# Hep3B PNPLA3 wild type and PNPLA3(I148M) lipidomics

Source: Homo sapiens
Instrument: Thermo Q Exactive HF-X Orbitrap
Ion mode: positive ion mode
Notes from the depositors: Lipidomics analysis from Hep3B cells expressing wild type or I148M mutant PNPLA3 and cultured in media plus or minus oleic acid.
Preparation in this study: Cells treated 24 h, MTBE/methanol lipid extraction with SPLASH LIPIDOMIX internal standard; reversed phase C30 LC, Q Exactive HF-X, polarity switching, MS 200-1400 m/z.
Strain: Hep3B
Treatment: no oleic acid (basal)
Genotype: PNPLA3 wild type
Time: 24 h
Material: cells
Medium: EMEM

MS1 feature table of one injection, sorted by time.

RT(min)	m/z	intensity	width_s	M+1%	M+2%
9.79	684.299	5.7e5	8	-	-
9.79	1719.059	5.2e5	4	-	-
9.79	694.881	4.9e5	11	-	-
9.80	1227.756	6.8e6	6	80	33
9.80	597.488	3.7e6	7	50	-
9.80	716.520	3.6e6	29	39	-
9.80	1244.783	3.5e6	7	73	33
9.80	1597.031	2.1e6	4	95	53
9.80	523.472	1.4e6	6	-	-
9.80	313.273	1.0e6	14	-	-
9.80	1468.037	9.1e5	12	101	-
9.80	1744.071	6.7e5	7	-	-
9.82	750.564	2.4e6	9	33	-
9.82	339.289	2.2e6	20	24	-
9.82	1761.103	2.2e6	5	106	62
9.82	1249.738	2.2e6	7	56	45
9.82	822.527	1.5e6	12	56	-
9.82	760.487	1.2e6	7	56	-
9.82	214.501	1.1e6	16	-	-
9.82	325.273	6.3e5	15	-	-
9.82	786.600	5.2e5	17	-	-
9.83	1623.049	2.3e6	5	96	54
9.83	827.599	7.1e5	13	-	-
9.83	1518.050	5.9e5	9	94	-
9.84	887.555	5.8e6	10	-	-
9.84	1615.079	1.1e6	10	113	35
9.84	663.639	5.0e5	14	-	-
9.86	840.574	1.9e6	12	59	23
9.86	910.549	7.6e5	11	-	-
9.86	387.289	6.4e5	12	-	-
9.86	282.279	5.5e5	21	-	-
9.88	1787.117	3.1e6	8	104	63
9.88	1770.092	6.0e5	6	128	74
9.89	907.530	5.5e6	10	61	20
9.89	743.541	1.7e6	40	-	-
9.89	888.557	1.2e6	10	-	-
9.89	923.497	1.2e6	9	65	-
9.89	838.557	1.0e6	7	54	-
9.89	746.661	7.9e5	14	-	-
9.89	1665.093	6.8e5	10	-	-
9.89	816.573	5.0e5	23	-	-
9.90	930.603	1.4e6	11	37	-
9.90	756.634	1.1e6	9	43	-
9.90	929.512	8.0e5	9	72	-
9.90	809.683	5.8e5	8	-	-
9.90	1793.075	5.3e5	6	-	-
9.92	764.521	5.2e6	7	57	-
9.92	911.565	9.5e5	8	-	-
9.92	1641.096	6.8e5	9	95	-
9.93	928.591	3.1e6	9	54	-
9.93	800.590	1.0e6	12	-	-
9.93	878.622	8.0e5	6	-	-
9.93	848.544	5.8e5	10	-	-
9.95	742.538	3.5e6	40	-	-
9.95	826.594	1.3e6	23	-	-
9.95	881.588	7.4e5	10	-	-
9.95	762.671	6.9e5	16	-	-
9.95	1670.057	6.0e5	5	-	-
9.96	651.535	1.8e6	10	58	-
9.98	549.487	5.4e6	18	39	11
9.98	719.570	2.9e6	9	53	-
9.99	814.536	1.7e6	9	57	-
9.99	721.502	1.4e6	9	25	-
9.99	720.495	1.1e6	9	-	-
10.01	722.533	2.6e6	10	46	16
10.01	806.496	1.2e6	7	56	-
10.01	722.569	1.1e6	17	-	-
10.01	724.603	6.9e5	9	-	-
10.03	730.477	1.2e6	4	-	-
10.03	861.547	1.1e6	11	-	-
10.03	736.556	6.1e5	6	58	-
10.03	769.497	4.9e5	12	-	-
10.04	601.518	2.5e6	11	-	-
10.04	573.488	1.1e6	6	29	-
10.04	794.509	6.8e5	12	-	-
10.04	770.560	6.4e5	9	-	-
10.04	742.477	4.9e5	11	-	-
10.05	878.575	3.2e6	11	-	-
10.05	832.510	7.5e5	12	-	-
10.07	1495.055	8.4e5	3	-	-
10.08	824.591	2.9e6	14	55	-
10.08	747.519	5.7e5	9	-	-
10.08	246.101	5.6e5	82	-	-
10.08	717.613	5.2e5	23	-	-
10.10	803.037	1.0e6	11	-	-
10.10	1590.073	9.1e5	8	91	-
10.10	1484.068	6.9e5	9	86	-
10.10	686.557	5.3e5	9	-	-
10.11	819.513	2.1e6	12	50	-
10.11	715.573	2.1e6	14	54	-
10.11	1536.099	1.6e6	13	-	-
10.11	409.754	1.0e6	11	-	-
10.11	1472.067	8.8e5	9	103	76
10.11	786.560	7.4e5	13	-	-
10.11	577.510	5.5e5	15	-	-
10.13	1510.081	1.7e6	12	83	44
10.13	780.960	1.3e6	5	-	-
10.13	1582.082	1.3e6	8	89	75
10.13	798.529	1.0e6	5	-	-
10.13	1192.809	9.2e5	7	91	-
10.13	864.509	7.2e5	12	-	-
10.13	757.515	6.7e5	6	-	-
10.14	774.217	2.6e6	9	-	-
10.14	786.972	2.5e6	4	48	-
10.14	214.498	1.8e6	12	-	-
10.14	775.206	1.3e6	7	-	-
10.14	1542.065	6.8e5	6	-	-
10.14	302.792	6.8e5	19	-	-
10.14	938.511	5.2e5	8	-	-
10.16	818.508	4.0e6	13	-	-
10.16	780.444	2.1e6	11	-	-
10.16	1498.085	1.9e6	10	113	50
10.16	1537.103	1.7e6	12	56	-
10.16	791.541	1.7e6	17	70	-
10.16	780.687	1.4e6	9	-	-
10.16	870.522	1.2e6	9	-	-
10.16	1181.315	9.7e5	6	107	-
10.16	886.549	7.6e5	7	-	-
10.17	780.638	5.9e6	13	51	-
10.17	1041.702	4.4e6	8	66	19
10.17	780.486	4.2e6	13	47	-
10.17	836.544	3.5e6	12	59	18
10.17	1586.115	3.0e6	11	112	57
10.17	1046.657	2.8e6	7	46	-
10.17	520.508	1.4e6	10	47	-
10.17	799.528	1.3e6	11	-	-
10.17	780.162	1.2e6	9	-	-
10.17	842.587	8.1e5	15	-	-
10.17	1805.225	6.5e5	4	-	-
10.19	1006.668	1.8e6	6	-	-
10.19	1556.069	7.5e5	7	-	-
10.20	719.503	6.6e5	18	-	-
10.20	201.644	5.7e5	14	-	-
10.22	806.639	1.1e6	6	-	-
10.22	850.605	1.1e6	11	67	-
10.22	1558.071	9.1e5	8	-	-
10.22	805.051	8.3e5	8	-	-
10.22	1612.129	8.0e5	8	-	-
10.23	852.558	1.9e6	5	54	-
10.23	914.573	1.5e6	7	69	-
10.23	890.576	1.3e6	11	56	-
10.23	637.519	1.1e6	4	-	-
10.23	452.394	5.5e5	6	-	-
10.25	721.548	2.6e6	26	-	-
10.25	613.519	8.6e5	10	-	-
10.25	201.639	6.4e5	13	-	-
10.25	524.504	6.2e5	10	-	-
10.26	786.530	1.9e6	7	60	-
10.26	844.526	1.5e6	13	57	-
10.26	702.535	1.0e6	71	-	-
10.26	1613.135	6.8e5	10	-	-
10.28	1518.052	3.3e6	9	93	75
10.29	760.486	3.7e6	6	30	-
10.29	847.602	3.6e6	7	43	-
10.29	570.547	3.5e6	5	45	-
10.29	664.527	3.3e6	17	43	-
10.29	1476.004	3.3e6	5	67	49
10.29	840.571	1.5e6	10	67	-
10.29	385.273	8.7e5	7	-	-
10.29	1468.039	7.6e5	4	77	-
10.29	341.305	7.3e5	8	-	-
10.29	813.305	6.9e5	14	-	-
10.29	614.521	5.6e5	5	-	-
10.29	1568.067	5.5e5	8	-	-
10.31	1544.070	3.3e6	12	90	54
10.31	752.559	1.4e6	19	-	-
10.31	1494.053	1.4e6	10	92	47
10.31	1456.038	9.8e5	9	96	-
10.31	799.916	8.1e5	15	-	-
10.31	867.594	5.8e5	3	-	-
10.31	527.434	5.3e5	19	-	-
10.32	766.560	4.2e6	13	-	-
10.32	1502.021	2.8e6	7	93	50
10.32	676.491	2.7e6	7	38	-
10.32	1524.098	1.0e6	10	-	-
10.32	1522.074	6.9e5	10	-	-
10.32	689.494	5.5e5	17	-	-
10.34	750.535	1.6e6	8	-	-
10.34	1570.082	1.2e6	12	110	57
10.34	600.468	1.1e6	51	-	-
10.34	762.505	9.0e5	4	-	-
10.34	1484.061	7.3e5	9	-	-
10.34	706.583	6.0e5	10	-	-
10.34	700.605	4.9e5	15	-	-
10.35	313.273	4.8e6	15	24	-
10.35	1482.052	1.4e6	12	-	-
10.35	866.590	1.2e6	7	-	-
10.35	1513.047	6.9e5	7	80	-
10.35	724.200	5.6e5	11	-	-
10.37	767.565	2.5e6	11	-	-
10.37	214.498	1.2e6	10	-	-
10.37	718.611	6.8e5	9	-	-
10.38	861.547	4.7e6	6	49	18
10.38	786.501	4.0e6	8	49	-
10.38	749.532	2.9e6	12	-	-
10.38	1521.070	1.5e6	14	-	-
10.38	758.383	9.7e5	9	-	-
10.38	883.530	9.5e5	4	-	-
10.38	1625.061	8.4e5	5	87	-
10.38	563.503	8.1e5	8	-	-
